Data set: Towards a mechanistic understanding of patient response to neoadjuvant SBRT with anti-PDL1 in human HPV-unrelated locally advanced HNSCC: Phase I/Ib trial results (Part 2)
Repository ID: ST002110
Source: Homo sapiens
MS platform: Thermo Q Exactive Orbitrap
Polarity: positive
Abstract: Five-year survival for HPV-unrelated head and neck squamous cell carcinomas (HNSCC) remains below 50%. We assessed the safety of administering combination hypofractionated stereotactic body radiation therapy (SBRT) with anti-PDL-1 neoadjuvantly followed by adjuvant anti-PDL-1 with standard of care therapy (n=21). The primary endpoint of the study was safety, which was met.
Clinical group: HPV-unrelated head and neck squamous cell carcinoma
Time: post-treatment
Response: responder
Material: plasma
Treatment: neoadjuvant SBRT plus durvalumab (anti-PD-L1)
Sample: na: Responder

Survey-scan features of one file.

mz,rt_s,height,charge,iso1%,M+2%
253.164,105,1.0e6,-,-,-
246.170,105,7.7e5,-,-,-
227.175,105,5.5e5,-,-,-
207.149,105,1.5e7,1,11,-
440.148,105,3.9e6,1,21,-
224.083,105,1.4e6,-,-,-
432.280,105,6.1e5,-,-,-
238.099,105,6.4e6,-,-,-
382.142,105,3.7e6,1,19,-
240.096,105,2.0e6,-,-,-
220.578,105,1.1e6,-,-,-
130.159,105,5.1e5,-,-,-
235.180,106,7.1e7,1,15,1
80.049,106,5.5e6,-,-,-
82.065,106,2.5e6,-,-,-
86.096,106,1.1e6,-,-,-
223.154,106,1.0e6,-,-,-
79.042,106,6.5e5,-,-,-
265.118,106,2.1e6,1,19,-
195.087,106,8.3e5,-,-,-
267.180,106,8.1e5,-,-,-
737.619,106,5.8e5,-,-,-
340.259,106,4.6e5,-,-,-
84.081,106,5.4e7,1,6,-
129.102,106,3.1e6,-,-,-
187.096,107,1.5e8,1,10,1
222.133,107,3.7e6,-,-,-
251.175,107,1.6e6,-,-,-
303.050,107,9.6e5,-,-,-
169.086,107,7.0e5,-,-,-
227.089,107,2.8e7,1,10,1
205.107,107,2.1e7,1,9,-
129.055,107,3.8e6,-,-,-
101.060,107,2.9e6,-,-,-
111.044,107,2.7e6,-,-,-
147.065,107,1.4e6,-,-,-
465.126,107,1.0e6,-,-,-
431.188,107,8.6e5,-,-,-
83.049,107,8.6e5,-,-,-
466.124,107,8.4e5,-,-,-
